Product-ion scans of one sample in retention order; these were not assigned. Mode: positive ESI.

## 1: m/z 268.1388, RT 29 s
ms2 = {50.046: 4, 86.094: 16, 94.037: 5, 103.047: 4, 110.033: 14, 116.064: 5, 119.032: 12, 121.062: 11, 132.099: 7, 136.062: 7, 137.043: 100, 138.047: 6, 139.050: 5, 139.080: 4, 152.053: 4, 211.105: 4}

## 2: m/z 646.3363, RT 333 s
ms2 = {140.061: 13, 179.022: 12, 181.234: 15, 231.025: 14, 239.270: 10, 260.162: 100, 261.165: 22, 294.231: 13, 316.205: 11, 356.972: 12, 360.166: 16, 367.243: 12, 376.265: 18, 391.974: 12, 400.995: 13, 428.896: 12, 439.109: 12, 441.135: 13, 444.076: 10, 458.033: 16, 460.781: 13, 506.288: 12, 521.016: 11, 529.005: 11, 533.023: 14, 539.103: 14, 554.681: 10, 559.162: 15}

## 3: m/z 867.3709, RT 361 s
ms2 = {377.952: 3, 437.193: 11, 453.166: 100, 453.226: 5, 454.169: 29, 455.167: 11, 456.160: 9}

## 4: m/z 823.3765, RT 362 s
ms2 = {119.088: 9, 134.011: 11, 135.093: 11, 184.070: 8, 190.050: 8, 207.141: 9, 261.215: 10, 282.133: 9, 288.972: 9, 297.119: 10, 341.184: 9, 352.390: 8, 396.311: 9, 406.291: 16, 408.357: 9, 409.310: 11, 410.191: 12, 416.208: 12, 422.220: 8, 437.191: 100, 438.195: 18, 438.288: 9, 439.196: 8, 529.211: 9, 569.077: 10, 606.032: 8, 629.042: 9, 769.992: 8}

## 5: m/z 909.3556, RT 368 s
ms2 = {134.998: 3, 437.192: 100, 438.197: 16, 439.192: 15, 490.142: 5, 491.130: 18, 492.139: 3, 493.135: 4, 495.035: 3, 495.149: 18, 496.156: 4, 497.154: 7, 499.163: 20}

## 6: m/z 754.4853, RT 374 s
ms2 = {97.064: 13, 146.975: 12, 184.070: 39, 266.135: 12, 339.186: 12, 352.972: 9, 395.247: 10, 410.340: 13, 431.052: 11, 436.991: 14, 437.190: 100, 437.257: 11, 438.196: 30, 439.203: 19, 511.090: 13, 516.665: 12, 523.133: 16, 549.320: 11, 563.141: 12, 596.667: 13, 620.788: 13, 628.090: 11, 637.928: 10, 647.160: 11, 664.802: 11, 701.144: 14, 717.004: 12, 729.911: 10}

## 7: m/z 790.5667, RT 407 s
ms2 = {81.066: 10, 127.088: 10, 133.981: 9, 135.002: 8, 184.071: 100, 185.075: 9, 293.815: 10, 305.289: 9, 327.244: 11, 340.285: 8, 341.309: 9, 353.290: 7, 397.808: 7, 424.850: 9, 476.276: 8, 498.246: 7, 512.849: 8, 518.315: 8, 519.320: 12, 561.067: 8, 605.547: 20, 606.552: 21, 616.180: 8, 624.642: 10, 642.188: 8, 701.007: 10, 787.489: 8, 788.610: 12}

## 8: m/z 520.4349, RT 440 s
ms2 = {92.999: 13, 104.102: 10, 113.029: 11, 119.087: 12, 124.995: 17, 135.116: 13, 141.066: 12, 142.019: 16, 147.066: 15, 153.121: 14, 154.124: 11, 162.992: 11, 164.926: 10, 176.069: 12, 184.072: 57, 184.163: 12, 196.091: 13, 214.224: 11, 227.173: 10, 242.283: 100, 243.281: 20, 245.086: 12, 286.747: 10, 286.999: 11, 305.202: 11, 320.992: 10, 340.971: 14, 341.306: 11}

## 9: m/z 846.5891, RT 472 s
ms2 = {104.105: 14, 144.063: 11, 157.139: 12, 184.069: 100, 185.076: 12, 204.141: 12, 262.080: 12, 282.280: 11, 295.214: 13, 318.230: 14, 351.308: 13, 381.070: 11, 391.785: 13, 410.392: 13, 425.420: 14, 452.798: 11, 482.902: 14, 582.375: 15, 634.804: 11, 661.614: 27, 662.627: 18, 667.495: 14, 681.652: 13, 687.634: 11, 725.567: 16, 798.764: 13, 805.255: 12, 846.602: 15}

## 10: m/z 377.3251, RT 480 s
ms2 = {95.083: 46, 99.039: 30, 107.086: 34, 117.141: 30, 133.081: 33, 150.081: 25, 169.078: 28, 172.118: 26, 182.083: 100, 183.088: 25, 184.066: 17, 195.090: 27, 263.147: 23, 264.280: 25, 278.111: 22, 279.186: 36, 283.056: 37, 289.723: 23, 308.214: 30, 319.181: 17, 335.156: 36, 361.320: 28, 361.815: 17, 363.436: 39}

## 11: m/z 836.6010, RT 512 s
ms2 = {111.112: 5, 146.984: 6, 183.925: 5, 184.071: 100, 185.070: 9, 186.075: 7, 204.081: 5, 254.274: 5, 337.277: 5, 351.234: 5, 467.342: 5, 575.504: 7, 577.515: 20, 579.541: 5, 651.516: 6, 680.417: 5, 719.510: 6, 776.702: 4, 777.600: 9, 778.616: 6, 779.612: 5, 780.542: 5, 781.583: 6, 809.644: 5, 818.579: 6, 832.713: 7, 834.667: 6, 836.599: 15}

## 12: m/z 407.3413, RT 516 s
ms2 = {95.065: 6, 95.081: 4, 98.981: 4, 123.113: 3, 124.994: 4, 134.089: 5, 136.117: 3, 137.106: 4, 149.137: 4, 167.078: 3, 173.789: 4, 181.077: 5, 182.082: 15, 184.067: 11, 185.069: 7, 186.925: 3, 189.015: 3, 195.151: 4, 251.152: 3, 264.265: 14, 264.322: 4, 265.182: 5, 265.268: 4, 274.160: 4, 322.196: 4, 330.040: 4, 364.452: 3, 407.342: 100}

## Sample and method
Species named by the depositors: Homo sapiens
Mass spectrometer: maXis
Preparation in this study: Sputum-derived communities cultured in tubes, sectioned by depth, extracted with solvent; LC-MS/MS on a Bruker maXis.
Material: sputum culture section
Dataset: 3D WinCF Tubes
Keywords: cystic fibrosis
Accession: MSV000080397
